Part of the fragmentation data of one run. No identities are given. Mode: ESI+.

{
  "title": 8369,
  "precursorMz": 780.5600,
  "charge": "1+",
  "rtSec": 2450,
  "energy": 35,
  "mz": [500.246, 502.338, 519.953, 520.663, 553.257, 597.522, 618.469, 697.505, 739.243, 762.369],
  "intensity": [100, 82, 39, 46, 37, 40, 38, 68, 36, 82]
}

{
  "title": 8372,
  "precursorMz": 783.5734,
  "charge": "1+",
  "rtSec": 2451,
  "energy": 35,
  "mz": [305.345, 502.224, 503.378, 520.448, 521.413, 557.468, 571.501, 600.668, 628.523, 764.580],
  "intensity": [19, 100, 82, 43, 77, 24, 36, 68, 16, 18]
}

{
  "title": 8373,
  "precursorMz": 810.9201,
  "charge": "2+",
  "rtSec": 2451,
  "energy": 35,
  "mz": [679.873, 680.546, 722.495, 736.560, 737.439, 788.103, 793.137, 1164.504, 1165.495, 1221.525],
  "intensity": [32, 20, 14, 100, 9, 17, 10, 15, 10, 10]
}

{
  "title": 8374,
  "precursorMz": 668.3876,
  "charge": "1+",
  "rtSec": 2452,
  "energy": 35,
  "mz": [299.203, 452.742, 470.998, 475.195, 487.908, 488.847, 502.283, 506.038, 546.575, 651.456],
  "intensity": [7, 1, 100, 3, 9, 20, 1, 1, 1, 1]
}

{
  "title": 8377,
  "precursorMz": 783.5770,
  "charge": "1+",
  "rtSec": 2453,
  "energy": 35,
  "mz": [502.298, 503.399, 504.586, 520.310, 521.474, 599.423, 696.872, 723.183, 746.918, 774.075],
  "intensity": [60, 44, 56, 77, 100, 49, 45, 63, 51, 49]
}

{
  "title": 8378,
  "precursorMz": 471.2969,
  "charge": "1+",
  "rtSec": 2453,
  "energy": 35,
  "mz": [155.063, 197.070, 211.045, 215.069, 281.065, 285.102, 299.119, 350.832, 369.233, 383.151],
  "intensity": [8, 100, 5, 8, 15, 2, 77, 17, 94, 40]
}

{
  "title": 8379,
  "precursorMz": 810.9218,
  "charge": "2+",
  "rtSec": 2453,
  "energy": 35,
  "mz": [666.007, 680.196, 722.406, 723.121, 736.301, 736.966, 788.091, 1164.486, 1165.525, 1221.431],
  "intensity": [26, 100, 14, 12, 95, 95, 23, 28, 18, 11]
}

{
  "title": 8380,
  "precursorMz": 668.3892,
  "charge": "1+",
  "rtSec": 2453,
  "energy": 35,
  "mz": [299.179, 368.953, 383.187, 470.459, 471.121, 475.199, 487.978, 488.769, 502.436, 650.141],
  "intensity": [26, 4, 2, 30, 100, 4, 17, 33, 3, 2]
}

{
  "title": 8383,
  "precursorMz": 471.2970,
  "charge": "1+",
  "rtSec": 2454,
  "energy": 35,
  "mz": [155.166, 196.965, 211.140, 215.091, 281.172, 285.131, 299.206, 350.974, 369.128, 383.197],
  "intensity": [6, 100, 6, 10, 9, 5, 75, 15, 94, 44]
}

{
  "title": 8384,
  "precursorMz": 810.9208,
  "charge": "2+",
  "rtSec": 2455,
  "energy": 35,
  "mz": [665.850, 680.123, 722.589, 736.294, 736.955, 788.026, 793.106, 1065.426, 1164.512, 1165.535],
  "intensity": [15, 98, 22, 100, 83, 31, 14, 17, 33, 18]
}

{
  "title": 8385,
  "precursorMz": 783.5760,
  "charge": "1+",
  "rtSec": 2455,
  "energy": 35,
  "mz": [390.728, 422.154, 502.323, 514.485, 520.375, 521.451, 572.441, 621.423, 651.791, 738.982],
  "intensity": [10, 9, 100, 15, 60, 41, 7, 30, 9, 10]
}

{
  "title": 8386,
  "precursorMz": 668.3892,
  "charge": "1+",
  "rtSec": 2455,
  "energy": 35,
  "mz": [299.128, 369.272, 383.181, 470.933, 475.162, 487.878, 488.809, 587.375, 650.225],
  "intensity": [16, 3, 3, 100, 2, 5, 19, 1, 3]
}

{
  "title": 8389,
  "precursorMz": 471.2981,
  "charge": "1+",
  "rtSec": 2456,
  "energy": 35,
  "mz": [155.047, 197.000, 211.101, 215.065, 280.996, 285.068, 299.072, 350.783, 369.148, 383.251],
  "intensity": [10, 99, 6, 13, 13, 7, 77, 14, 100, 44]
}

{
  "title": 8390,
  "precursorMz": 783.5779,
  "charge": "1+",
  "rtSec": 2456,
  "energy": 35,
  "mz": [502.321, 503.293, 519.871, 520.492, 521.293, 527.195, 589.188, 684.591, 739.576, 750.927],
  "intensity": [98, 40, 55, 100, 32, 28, 41, 25, 28, 41]
}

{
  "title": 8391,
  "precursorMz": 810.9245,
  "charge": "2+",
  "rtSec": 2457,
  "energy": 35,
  "mz": [666.106, 680.098, 722.645, 736.327, 736.950, 788.090, 793.132, 1065.466, 1164.467, 1165.556],
  "intensity": [19, 90, 24, 100, 82, 33, 15, 14, 32, 17]
}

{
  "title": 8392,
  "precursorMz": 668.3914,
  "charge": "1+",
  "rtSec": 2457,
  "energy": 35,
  "mz": [299.226, 369.191, 469.533, 470.399, 471.089, 475.162, 488.133, 488.765, 505.949, 650.194],
  "intensity": [47, 2, 4, 24, 100, 6, 8, 14, 3, 4]
}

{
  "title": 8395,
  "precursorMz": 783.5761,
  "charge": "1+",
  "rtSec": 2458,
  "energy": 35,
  "mz": [258.219, 445.964, 502.437, 503.308, 520.176, 521.517, 564.097, 600.553, 611.194, 730.259],
  "intensity": [16, 9, 55, 100, 46, 23, 11, 9, 10, 11]
}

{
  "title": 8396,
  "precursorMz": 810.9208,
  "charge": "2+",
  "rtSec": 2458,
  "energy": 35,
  "mz": [666.013, 680.040, 722.594, 736.372, 737.016, 788.056, 793.231, 1065.376, 1164.521, 1165.518],
  "intensity": [16, 75, 21, 100, 65, 26, 11, 11, 31, 17]
}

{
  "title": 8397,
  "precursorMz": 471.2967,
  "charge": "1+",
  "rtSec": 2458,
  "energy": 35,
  "mz": [155.113, 197.075, 211.117, 215.114, 281.059, 285.131, 299.155, 350.931, 369.267, 383.232],
  "intensity": [9, 100, 8, 11, 11, 5, 86, 12, 89, 48]
}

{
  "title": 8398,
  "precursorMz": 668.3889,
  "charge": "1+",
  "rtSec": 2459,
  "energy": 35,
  "mz": [299.124, 369.188, 383.004, 411.423, 469.880, 470.960, 475.253, 488.696, 505.978, 614.504],
  "intensity": [63, 5, 2, 1, 6, 100, 4, 7, 7, 1]
}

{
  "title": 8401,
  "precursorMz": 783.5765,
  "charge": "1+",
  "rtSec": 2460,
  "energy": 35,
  "mz": [292.089, 393.370, 467.298, 502.364, 503.302, 520.288, 521.349, 534.662, 599.396, 600.032],
  "intensity": [20, 16, 32, 91, 57, 68, 100, 14, 15, 11]
}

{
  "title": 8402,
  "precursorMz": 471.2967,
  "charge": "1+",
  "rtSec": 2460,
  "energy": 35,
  "mz": [155.137, 197.016, 210.931, 215.038, 281.130, 285.195, 299.188, 351.080, 369.154, 383.242],
  "intensity": [10, 87, 11, 5, 11, 6, 99, 10, 100, 51]
}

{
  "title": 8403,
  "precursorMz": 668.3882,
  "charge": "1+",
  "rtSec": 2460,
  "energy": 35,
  "mz": [281.048, 299.126, 369.207, 383.114, 469.817, 470.838, 475.232, 488.855, 506.101, 650.494],
  "intensity": [1, 61, 4, 1, 7, 100, 1, 2, 6, 2]
}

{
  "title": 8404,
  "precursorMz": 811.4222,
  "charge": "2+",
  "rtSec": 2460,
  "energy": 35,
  "mz": [666.437, 680.228, 680.987, 722.961, 736.758, 737.506, 788.495, 794.008, 1164.528, 1165.512],
  "intensity": [15, 48, 15, 10, 100, 36, 19, 10, 10, 15]
}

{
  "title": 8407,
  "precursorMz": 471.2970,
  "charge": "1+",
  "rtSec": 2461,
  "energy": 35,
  "mz": [197.063, 211.009, 215.097, 281.129, 299.156, 351.007, 369.152, 383.205, 452.997, 462.019],
  "intensity": [67, 6, 6, 17, 100, 10, 90, 55, 6, 8]
}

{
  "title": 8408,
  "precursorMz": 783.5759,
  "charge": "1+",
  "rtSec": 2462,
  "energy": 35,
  "mz": [387.202, 446.326, 502.451, 503.406, 520.355, 521.339, 533.733, 572.433, 619.426, 765.106],
  "intensity": [24, 31, 98, 100, 22, 94, 36, 20, 35, 19]
}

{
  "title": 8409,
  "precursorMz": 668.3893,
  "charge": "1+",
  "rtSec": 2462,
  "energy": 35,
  "mz": [299.082, 369.121, 469.960, 470.848, 475.263, 488.730, 506.062, 596.695, 614.874],
  "intensity": [77, 3, 9, 100, 2, 1, 8, 1, 2]
}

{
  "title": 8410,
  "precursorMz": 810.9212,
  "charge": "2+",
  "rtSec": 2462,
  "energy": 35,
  "mz": [666.089, 680.054, 680.950, 722.578, 728.122, 736.631, 788.115, 1164.448, 1165.435, 1221.559],
  "intensity": [13, 44, 8, 12, 8, 100, 17, 19, 10, 7]
}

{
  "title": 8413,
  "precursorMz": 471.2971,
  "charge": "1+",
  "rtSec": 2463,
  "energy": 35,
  "mz": [197.092, 211.013, 215.062, 280.970, 285.226, 299.088, 350.780, 369.187, 383.085, 453.314],
  "intensity": [62, 13, 9, 20, 3, 100, 6, 91, 81, 5]
}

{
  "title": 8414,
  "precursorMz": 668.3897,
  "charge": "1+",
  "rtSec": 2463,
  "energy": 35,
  "mz": [281.027, 299.112, 369.245, 383.373, 470.170, 470.958, 475.204, 505.989, 596.837, 614.409],
  "intensity": [1, 88, 3, 1, 20, 100, 1, 8, 1, 2]
}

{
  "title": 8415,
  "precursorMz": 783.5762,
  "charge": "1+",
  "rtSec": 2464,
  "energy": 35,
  "mz": [267.115, 319.704, 340.324, 342.130, 447.245, 457.855, 503.478, 520.451, 521.434, 700.780],
  "intensity": [41, 42, 44, 19, 22, 40, 100, 88, 53, 45]
}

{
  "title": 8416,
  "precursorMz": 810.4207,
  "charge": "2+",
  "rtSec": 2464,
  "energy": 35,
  "mz": [666.027, 680.025, 722.645, 736.559, 737.382, 788.093, 793.502, 1065.477, 1164.509, 1165.452],
  "intensity": [13, 57, 15, 100, 10, 19, 10, 8, 19, 8]
}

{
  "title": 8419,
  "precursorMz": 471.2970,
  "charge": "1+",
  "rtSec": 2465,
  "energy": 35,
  "mz": [155.172, 197.077, 211.018, 215.150, 281.085, 299.145, 369.187, 383.175, 453.293, 462.060],
  "intensity": [4, 37, 8, 5, 13, 100, 64, 53, 7, 7]
}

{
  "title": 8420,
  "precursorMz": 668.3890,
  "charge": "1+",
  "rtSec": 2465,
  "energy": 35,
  "mz": [299.156, 369.170, 383.323, 469.467, 470.115, 470.958, 475.310, 506.066, 597.058, 614.524],
  "intensity": [98, 4, 3, 3, 17, 100, 2, 6, 1, 1]
}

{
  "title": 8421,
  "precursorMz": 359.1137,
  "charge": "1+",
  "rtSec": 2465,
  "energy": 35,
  "mz": [344.104, 345.134],
  "intensity": [100, 9]
}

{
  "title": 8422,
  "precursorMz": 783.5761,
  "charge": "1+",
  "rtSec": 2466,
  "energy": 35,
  "mz": [457.921, 471.017, 502.299, 503.340, 521.173, 598.276, 600.302, 621.366, 685.257, 765.521],
  "intensity": [39, 24, 31, 36, 100, 43, 35, 23, 21, 23]
}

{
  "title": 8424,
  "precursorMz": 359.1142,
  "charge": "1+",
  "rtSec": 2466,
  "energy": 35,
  "mz": [344.127, 345.154],
  "intensity": [100, 9]
}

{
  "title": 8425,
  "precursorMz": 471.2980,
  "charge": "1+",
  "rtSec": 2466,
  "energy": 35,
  "mz": [197.051, 211.026, 281.152, 285.182, 299.123, 350.702, 369.220, 370.408, 383.240, 452.820],
  "intensity": [28, 10, 11, 4, 100, 4, 62, 15, 52, 6]
}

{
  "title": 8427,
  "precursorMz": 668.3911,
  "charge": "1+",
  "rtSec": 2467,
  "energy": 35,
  "mz": [299.184, 369.273, 383.329, 410.170, 470.105, 470.823, 475.291, 506.087, 596.975, 624.248],
  "intensity": [84, 3, 2, 1, 16, 100, 3, 5, 1, 1]
}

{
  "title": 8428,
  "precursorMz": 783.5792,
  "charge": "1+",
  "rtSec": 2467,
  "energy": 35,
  "mz": [275.142, 502.055, 503.332, 520.274, 521.483, 600.528, 621.398, 707.990, 765.115, 767.994],
  "intensity": [20, 21, 100, 92, 79, 43, 20, 19, 30, 40]
}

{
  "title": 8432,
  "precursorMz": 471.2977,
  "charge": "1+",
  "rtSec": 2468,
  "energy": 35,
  "mz": [197.064, 211.084, 280.963, 299.191, 312.930, 369.116, 370.403, 383.228, 427.020, 461.864],
  "intensity": [40, 17, 16, 100, 8, 84, 38, 58, 9, 9]
}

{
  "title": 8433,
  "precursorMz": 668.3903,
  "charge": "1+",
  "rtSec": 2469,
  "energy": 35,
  "mz": [281.031, 299.158, 369.242, 383.360, 470.175, 470.963, 475.027, 505.966, 614.703],
  "intensity": [1, 69, 4, 1, 19, 100, 1, 5, 1]
}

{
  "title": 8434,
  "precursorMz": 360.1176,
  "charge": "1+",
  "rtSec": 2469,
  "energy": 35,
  "mz": [344.284, 345.176, 346.264],
  "intensity": [13, 100, 6]
}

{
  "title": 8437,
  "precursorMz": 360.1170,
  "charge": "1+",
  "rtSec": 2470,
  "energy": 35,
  "mz": [344.067, 345.083, 346.132],
  "intensity": [8, 100, 7]
}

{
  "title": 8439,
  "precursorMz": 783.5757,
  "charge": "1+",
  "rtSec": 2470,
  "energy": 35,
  "mz": [502.653, 503.533, 505.242, 511.379, 520.383, 521.378, 544.005, 578.232, 767.922, 768.996],
  "intensity": [100, 22, 26, 15, 17, 29, 10, 10, 26, 38]
}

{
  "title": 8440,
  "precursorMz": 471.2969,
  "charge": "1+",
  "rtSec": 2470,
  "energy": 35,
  "mz": [197.166, 299.166, 326.290, 333.205, 369.139, 370.303, 383.226, 453.058, 456.074, 462.054],
  "intensity": [41, 100, 12, 11, 82, 24, 65, 12, 13, 22]
}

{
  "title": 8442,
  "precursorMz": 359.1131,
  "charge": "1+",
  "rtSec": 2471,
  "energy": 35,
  "mz": [344.143, 345.221],
  "intensity": [100, 8]
}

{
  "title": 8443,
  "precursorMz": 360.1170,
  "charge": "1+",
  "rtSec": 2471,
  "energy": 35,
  "mz": [344.189, 345.114, 346.156],
  "intensity": [11, 100, 6]
}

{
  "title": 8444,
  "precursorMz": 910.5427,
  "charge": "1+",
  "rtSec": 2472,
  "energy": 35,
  "mz": [575.429, 626.294, 631.000, 654.572, 684.108, 702.239, 715.834, 729.422, 747.507, 865.688],
  "intensity": [54, 32, 100, 34, 84, 85, 27, 40, 35, 39]
}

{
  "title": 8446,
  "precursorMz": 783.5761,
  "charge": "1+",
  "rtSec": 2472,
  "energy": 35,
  "mz": [443.516, 502.438, 503.287, 507.016, 520.367, 521.195, 600.153, 739.009, 768.094, 769.174],
  "intensity": [15, 58, 53, 36, 100, 73, 40, 17, 81, 40]
}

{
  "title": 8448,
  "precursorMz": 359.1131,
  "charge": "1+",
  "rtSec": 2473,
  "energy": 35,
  "mz": [329.110, 344.124, 345.202],
  "intensity": [1, 100, 10]
}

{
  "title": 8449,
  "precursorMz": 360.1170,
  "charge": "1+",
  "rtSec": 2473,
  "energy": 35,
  "mz": [344.297, 345.159, 346.125],
  "intensity": [12, 100, 7]
}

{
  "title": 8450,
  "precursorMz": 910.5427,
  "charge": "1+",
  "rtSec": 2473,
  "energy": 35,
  "mz": [325.121, 547.410, 575.483, 631.412, 653.291, 682.294, 683.603, 684.337, 728.551, 893.477],
  "intensity": [40, 38, 23, 100, 25, 36, 65, 88, 48, 40]
}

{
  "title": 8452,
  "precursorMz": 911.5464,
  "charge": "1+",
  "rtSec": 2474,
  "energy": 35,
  "mz": [364.279, 516.345, 575.799, 640.565, 683.694, 685.408, 852.335, 853.316, 866.678, 893.659],
  "intensity": [50, 53, 50, 63, 43, 73, 100, 82, 61, 60]
}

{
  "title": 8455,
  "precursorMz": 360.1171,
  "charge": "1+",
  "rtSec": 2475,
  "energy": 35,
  "mz": [330.209, 344.267, 345.152, 346.123],
  "intensity": [1, 12, 100, 7]
}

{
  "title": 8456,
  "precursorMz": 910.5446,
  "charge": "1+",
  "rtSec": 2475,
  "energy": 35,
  "mz": [348.320, 530.240, 594.266, 630.260, 631.313, 639.452, 684.556, 694.654, 865.571, 892.305],
  "intensity": [39, 23, 22, 44, 100, 27, 85, 32, 21, 26]
}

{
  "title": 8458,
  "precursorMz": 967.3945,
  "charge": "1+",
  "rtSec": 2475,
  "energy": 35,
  "mz": [689.148, 739.395, 740.426, 741.760, 804.385, 852.385, 863.558, 880.455, 881.443, 949.415],
  "intensity": [100, 23, 29, 55, 34, 26, 48, 25, 78, 33]
}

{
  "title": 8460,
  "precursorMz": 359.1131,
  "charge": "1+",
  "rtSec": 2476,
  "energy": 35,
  "mz": [329.179, 344.120, 345.237],
  "intensity": [1, 100, 10]
}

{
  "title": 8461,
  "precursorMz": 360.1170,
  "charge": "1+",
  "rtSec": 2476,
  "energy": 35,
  "mz": [344.283, 345.153, 346.197],
  "intensity": [10, 100, 7]
}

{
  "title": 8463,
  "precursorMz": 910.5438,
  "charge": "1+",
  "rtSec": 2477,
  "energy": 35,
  "mz": [609.583, 626.889, 630.055, 631.807, 651.358, 684.148, 695.435, 724.553, 746.540, 847.297],
  "intensity": [58, 38, 36, 42, 100, 79, 42, 43, 47, 56]
}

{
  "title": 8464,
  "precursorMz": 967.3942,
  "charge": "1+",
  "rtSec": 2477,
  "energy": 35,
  "mz": [585.323, 587.316, 648.104, 750.240, 853.889, 863.400, 864.279, 879.312, 881.589, 957.836],
  "intensity": [34, 33, 45, 73, 57, 28, 81, 40, 43, 100]
}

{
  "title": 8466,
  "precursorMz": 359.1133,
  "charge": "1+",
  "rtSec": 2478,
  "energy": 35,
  "mz": [344.129, 345.203],
  "intensity": [100, 8]
}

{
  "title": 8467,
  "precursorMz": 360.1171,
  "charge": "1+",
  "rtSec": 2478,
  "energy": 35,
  "mz": [344.323, 345.131, 346.126],
  "intensity": [12, 100, 7]
}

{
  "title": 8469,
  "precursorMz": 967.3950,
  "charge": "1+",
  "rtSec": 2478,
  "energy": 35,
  "mz": [609.371, 631.355, 654.208, 696.314, 787.365, 852.323, 853.634, 861.298, 863.578, 950.990],
  "intensity": [44, 28, 24, 25, 34, 81, 100, 25, 28, 44]
}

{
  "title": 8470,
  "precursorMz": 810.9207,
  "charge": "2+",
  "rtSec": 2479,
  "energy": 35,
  "mz": [666.067, 679.794, 680.472, 722.610, 736.519, 737.428, 788.120, 1164.467, 1165.413, 1221.464],
  "intensity": [14, 31, 27, 14, 100, 11, 16, 16, 8, 9]
}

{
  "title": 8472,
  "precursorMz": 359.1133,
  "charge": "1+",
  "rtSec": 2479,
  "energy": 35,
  "mz": [329.231, 344.157, 345.101],
  "intensity": [1, 100, 8]
}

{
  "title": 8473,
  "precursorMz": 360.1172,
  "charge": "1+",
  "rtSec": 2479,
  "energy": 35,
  "mz": [344.340, 345.117, 346.186],
  "intensity": [13, 100, 6]
}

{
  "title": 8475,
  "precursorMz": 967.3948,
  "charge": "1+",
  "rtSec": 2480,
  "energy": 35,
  "mz": [479.699, 593.192, 610.586, 694.510, 697.376, 765.564, 812.893, 853.562, 880.706, 924.783],
  "intensity": [81, 37, 83, 65, 52, 53, 57, 100, 77, 57]
}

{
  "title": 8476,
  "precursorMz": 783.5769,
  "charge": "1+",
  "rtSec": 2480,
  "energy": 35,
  "mz": [349.372, 502.376, 503.477, 521.067, 535.167, 591.565, 755.201, 765.731, 768.028, 769.444],
  "intensity": [15, 100, 55, 88, 14, 12, 16, 17, 27, 16]
}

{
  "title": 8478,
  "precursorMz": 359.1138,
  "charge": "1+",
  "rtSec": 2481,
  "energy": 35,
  "mz": [344.063, 345.148],
  "intensity": [100, 9]
}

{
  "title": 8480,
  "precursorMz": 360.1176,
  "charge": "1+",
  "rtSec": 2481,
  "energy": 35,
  "mz": [344.076, 345.137, 346.127],
  "intensity": [7, 100, 7]
}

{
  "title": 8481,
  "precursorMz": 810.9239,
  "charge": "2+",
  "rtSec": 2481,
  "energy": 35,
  "mz": [666.057, 679.814, 680.475, 723.079, 736.559, 737.481, 788.036, 1065.476, 1164.478, 1165.511],
  "intensity": [11, 27, 24, 8, 100, 13, 15, 8, 15, 9]
}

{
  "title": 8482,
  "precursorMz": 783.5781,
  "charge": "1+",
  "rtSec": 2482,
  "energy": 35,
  "mz": [286.191, 501.804, 502.432, 503.412, 520.613, 521.545, 559.044, 598.364, 705.406, 768.133],
  "intensity": [17, 20, 26, 45, 100, 45, 21, 20, 21, 70]
}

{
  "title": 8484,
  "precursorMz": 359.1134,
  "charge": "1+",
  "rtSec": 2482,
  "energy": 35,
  "mz": [329.115, 344.173, 345.244],
  "intensity": [1, 100, 8]
}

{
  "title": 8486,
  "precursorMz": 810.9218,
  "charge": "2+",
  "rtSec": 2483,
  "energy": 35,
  "mz": [666.023, 679.771, 680.520, 722.350, 736.532, 737.351, 787.817, 788.599, 793.069, 1164.488],
  "intensity": [13, 32, 26, 9, 100, 13, 11, 9, 10, 17]
}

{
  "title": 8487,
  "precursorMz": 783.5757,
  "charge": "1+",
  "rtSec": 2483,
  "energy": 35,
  "mz": [302.029, 502.421, 503.595, 520.379, 521.358, 552.578, 600.591, 697.572, 766.521, 768.452],
  "intensity": [28, 100, 23, 61, 70, 31, 23, 21, 32, 32]
}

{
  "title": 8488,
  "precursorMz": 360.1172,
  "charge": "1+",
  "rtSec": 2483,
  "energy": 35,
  "mz": [344.320, 345.167, 346.265],
  "intensity": [11, 100, 6]
}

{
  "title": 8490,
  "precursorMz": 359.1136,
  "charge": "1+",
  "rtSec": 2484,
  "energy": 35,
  "mz": [344.089, 345.143],
  "intensity": [100, 8]
}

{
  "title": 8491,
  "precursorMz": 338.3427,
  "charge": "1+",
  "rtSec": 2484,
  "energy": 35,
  "mz": [163.153, 177.166, 184.110, 191.159, 205.256, 226.236, 254.311, 268.200, 303.295, 321.258],
  "intensity": [6, 3, 5, 4, 4, 7, 7, 6, 69, 100]
}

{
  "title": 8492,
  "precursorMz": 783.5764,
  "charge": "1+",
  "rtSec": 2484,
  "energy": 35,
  "mz": [444.396, 502.266, 503.382, 520.517, 521.525, 600.359, 603.569, 621.443, 695.649, 751.614],
  "intensity": [13, 100, 92, 45, 37, 18, 19, 13, 17, 19]
}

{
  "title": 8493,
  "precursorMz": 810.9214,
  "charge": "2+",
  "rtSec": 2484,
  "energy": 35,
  "mz": [666.038, 679.800, 680.439, 722.590, 736.287, 736.983, 788.113, 1164.485, 1165.468, 1221.533],
  "intensity": [25, 63, 43, 22, 100, 97, 28, 31, 15, 13]
}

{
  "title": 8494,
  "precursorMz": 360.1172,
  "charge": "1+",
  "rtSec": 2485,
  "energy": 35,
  "mz": [344.175, 345.123, 346.159],
  "intensity": [8, 100, 6]
}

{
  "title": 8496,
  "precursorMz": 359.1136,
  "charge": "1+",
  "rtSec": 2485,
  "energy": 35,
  "mz": [344.118, 345.132],
  "intensity": [100, 8]
}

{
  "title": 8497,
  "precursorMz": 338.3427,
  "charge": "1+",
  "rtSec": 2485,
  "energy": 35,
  "mz": [163.180, 177.183, 191.210, 212.256, 233.232, 254.316, 268.202, 282.324, 303.313, 321.256],
  "intensity": [5, 4, 4, 4, 3, 7, 7, 5, 64, 100]
}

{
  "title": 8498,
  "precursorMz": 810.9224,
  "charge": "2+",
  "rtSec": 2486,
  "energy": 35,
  "mz": [665.978, 680.073, 722.612, 736.314, 736.970, 787.815, 788.650, 1065.406, 1164.545, 1165.536],
  "intensity": [29, 88, 21, 100, 99, 18, 19, 12, 29, 16]
}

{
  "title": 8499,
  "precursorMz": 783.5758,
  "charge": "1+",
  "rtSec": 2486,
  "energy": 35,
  "mz": [464.441, 502.415, 503.397, 520.367, 521.387, 538.983, 558.722, 577.964, 599.442, 612.092],
  "intensity": [16, 86, 66, 69, 100, 18, 20, 20, 37, 16]
}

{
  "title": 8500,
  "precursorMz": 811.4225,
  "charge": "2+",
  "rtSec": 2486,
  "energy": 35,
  "mz": [666.158, 680.266, 681.007, 728.065, 736.922, 788.339, 793.710, 1066.453, 1164.495, 1165.486],
  "intensity": [9, 42, 14, 7, 100, 13, 11, 7, 7, 16]
}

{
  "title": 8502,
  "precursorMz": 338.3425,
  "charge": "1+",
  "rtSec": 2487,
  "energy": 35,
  "mz": [135.094, 149.189, 163.185, 198.226, 226.223, 240.243, 268.275, 282.333, 303.269, 321.301],
  "intensity": [5, 7, 6, 5, 5, 6, 7, 6, 70, 100]
}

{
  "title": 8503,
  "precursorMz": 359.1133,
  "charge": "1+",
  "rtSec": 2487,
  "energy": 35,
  "mz": [344.110, 345.142],
  "intensity": [100, 8]
}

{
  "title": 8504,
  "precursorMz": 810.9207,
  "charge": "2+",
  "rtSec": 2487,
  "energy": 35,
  "mz": [666.489, 680.047, 722.359, 723.097, 736.555, 737.378, 788.525, 1164.470, 1165.524, 1221.520],
  "intensity": [8, 43, 9, 7, 100, 9, 8, 16, 10, 8]
}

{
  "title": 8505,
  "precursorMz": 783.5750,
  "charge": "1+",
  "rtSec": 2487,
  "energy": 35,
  "mz": [443.194, 456.376, 502.405, 503.417, 520.413, 521.662, 558.946, 654.156, 745.208, 765.466],
  "intensity": [15, 25, 56, 100, 33, 20, 59, 16, 33, 23]
}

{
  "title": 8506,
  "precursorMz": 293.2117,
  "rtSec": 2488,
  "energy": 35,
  "mz": [145.113, 159.154, 169.125, 171.151, 227.199, 275.226],
  "intensity": [1, 1, 4, 16, 1, 100]
}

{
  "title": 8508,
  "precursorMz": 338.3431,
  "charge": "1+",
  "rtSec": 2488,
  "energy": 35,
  "mz": [123.150, 135.084, 156.179, 163.168, 184.200, 226.210, 254.302, 268.331, 282.351, 321.280],
  "intensity": [3, 6, 4, 5, 7, 6, 7, 7, 5, 100]
}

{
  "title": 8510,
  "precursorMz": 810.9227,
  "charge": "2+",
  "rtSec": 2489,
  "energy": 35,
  "mz": [666.050, 679.779, 680.471, 736.561, 737.439, 787.807, 788.408, 793.254, 1164.488, 1165.512],
  "intensity": [15, 28, 23, 100, 7, 11, 8, 9, 21, 9]
}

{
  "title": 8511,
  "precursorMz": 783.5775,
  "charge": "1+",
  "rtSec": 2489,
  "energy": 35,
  "mz": [414.883, 453.111, 457.889, 503.521, 520.400, 521.356, 598.518, 621.160, 740.630, 760.818],
  "intensity": [17, 14, 100, 92, 20, 33, 31, 44, 22, 28]
}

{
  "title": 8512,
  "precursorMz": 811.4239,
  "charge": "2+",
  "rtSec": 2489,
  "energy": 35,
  "mz": [666.460, 680.466, 722.925, 736.952, 788.573, 793.520, 1066.483, 1164.438, 1165.460, 1222.534],
  "intensity": [13, 37, 13, 100, 17, 7, 6, 7, 17, 7]
}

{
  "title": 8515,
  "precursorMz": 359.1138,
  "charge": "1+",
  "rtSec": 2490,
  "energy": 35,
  "mz": [344.125, 345.192],
  "intensity": [100, 9]
}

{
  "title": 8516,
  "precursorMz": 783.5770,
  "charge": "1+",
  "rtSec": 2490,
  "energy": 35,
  "mz": [455.485, 494.539, 502.401, 503.276, 520.051, 521.265, 543.262, 742.276, 765.636, 777.369],
  "intensity": [22, 24, 100, 27, 22, 27, 18, 23, 34, 20]
}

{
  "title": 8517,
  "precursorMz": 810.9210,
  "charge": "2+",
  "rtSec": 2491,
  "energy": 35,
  "mz": [666.038, 679.789, 680.444, 722.592, 736.594, 737.414, 788.120, 793.103, 1164.566, 1165.515],
  "intensity": [16, 39, 33, 18, 100, 14, 22, 9, 21, 8]
}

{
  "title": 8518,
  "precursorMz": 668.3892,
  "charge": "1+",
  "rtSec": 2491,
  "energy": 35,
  "mz": [197.047, 285.271, 299.119, 369.206, 383.289, 470.066, 470.827, 475.297, 506.044, 650.012],
  "intensity": [1, 1, 76, 6, 1, 13, 100, 3, 6, 1]
}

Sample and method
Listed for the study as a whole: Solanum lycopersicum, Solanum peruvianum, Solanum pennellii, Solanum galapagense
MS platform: LTQ-FT (Thermo Fisher Scientific)
Sample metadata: cultivar: LA0716; tissue: fruit; organism: Solanum pennellii
Title: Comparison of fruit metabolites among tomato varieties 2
